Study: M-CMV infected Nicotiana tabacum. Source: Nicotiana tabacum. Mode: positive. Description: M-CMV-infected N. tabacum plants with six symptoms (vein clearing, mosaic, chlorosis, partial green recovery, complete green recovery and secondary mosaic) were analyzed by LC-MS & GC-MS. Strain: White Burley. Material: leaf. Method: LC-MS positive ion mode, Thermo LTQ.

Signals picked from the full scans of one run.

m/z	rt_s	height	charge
227.2	136	2.6e4	-
409.1	136	2.0e4	1
286.5	136	2.0e4	-
395.3	136	1.3e4	-
482.6	136	1.2e4	-
267.3	136	1.1e4	-
385.3	136	2.5e4	1
294.1	136	1.6e4	-
188.1	137	2.8e4	-
380.2	137	2.1e4	1
338.3	137	1.8e4	-
276.2	137	2.2e4	-
284.2	138	1.7e4	-
157.1	138	1.6e4	-
442.1	138	5.0e4	1
882.8	138	1.3e4	1
342.2	138	1.3e4	-
247.2	138	1.2e4	-
356.1	139	1.9e4	-
261.2	139	1.5e4	-
275.3	139	1.1e4	-
303.4	139	2.8e4	-
270.2	139	1.8e4	-
236.2	139	2.5e4	-
408.9	139	1.4e4	-
297.3	139	1.2e4	-
599.6	140	5.5e4	1
208.1	140	2.8e4	-
407.4	140	2.0e4	-
545.2	140	1.9e4	1
296.1	140	2.2e4	-
387.1	141	4.1e4	1
194.1	141	2.8e4	-
312.2	141	2.0e4	-
252.2	141	1.6e4	-
386.4	141	1.4e4	-
238.1	141	1.3e4	-
243.2	141	1.1e4	-
392.3	141	3.6e4	-
342.2	141	2.7e4	1
227.2	141	2.1e4	-
347.2	141	1.3e4	-
253.2	142	1.7e4	-
323.3	143	5.4e4	-
176.2	143	4.9e4	1
229.2	143	1.8e4	-
310.2	143	1.2e4	-
623.0	143	1.1e4	-
85.0	143	2.1e4	-
289.2	143	1.6e4	-
335.3	143	1.5e4	-
265.2	144	1.7e4	-
370.3	144	1.1e4	-
442.1	144	6.4e4	1
295.2	144	5.8e4	-
282.2	144	1.1e4	-
195.2	145	3.7e4	-
502.2	145	2.4e4	1
340.2	145	4.4e4	1
385.4	145	1.1e4	-
519.2	146	2.3e4	1
583.7	146	2.0e4	-
796.9	146	1.6e4	1
351.3	146	1.4e4	-
292.4	146	2.4e4	-
353.2	146	1.6e4	-
584.3	147	2.2e4	1
390.6	147	1.3e4	-
379.3	147	2.2e4	-
389.5	147	1.9e4	-
189.1	147	1.9e4	-
272.3	148	3.3e4	-
362.2	148	2.5e4	-
308.3	148	2.0e4	-
192.1	148	1.8e4	-
564.5	148	1.7e4	1
359.2	148	1.9e4	-
355.1	148	1.9e4	-
372.1	148	1.7e4	-
309.3	148	1.3e4	-
333.3	149	5.7e4	1
519.1	149	2.3e4	-
330.3	149	1.2e4	-
416.4	149	1.2e4	-
497.5	149	1.2e4	1
484.4	149	1.2e4	1
295.0	150	6.1e4	-
496.5	150	2.2e4	-
389.9	150	1.7e4	-
239.2	150	1.2e4	-
405.4	151	1.7e4	-
246.2	151	3.5e4	-
227.1	152	4.9e4	-
392.1	152	2.8e4	-
146.0	152	2.3e4	-
276.2	152	1.3e4	-
242.2	152	1.2e4	-
235.1	152	1.2e4	-
218.1	152	3.3e4	-
258.3	152	2.1e4	-
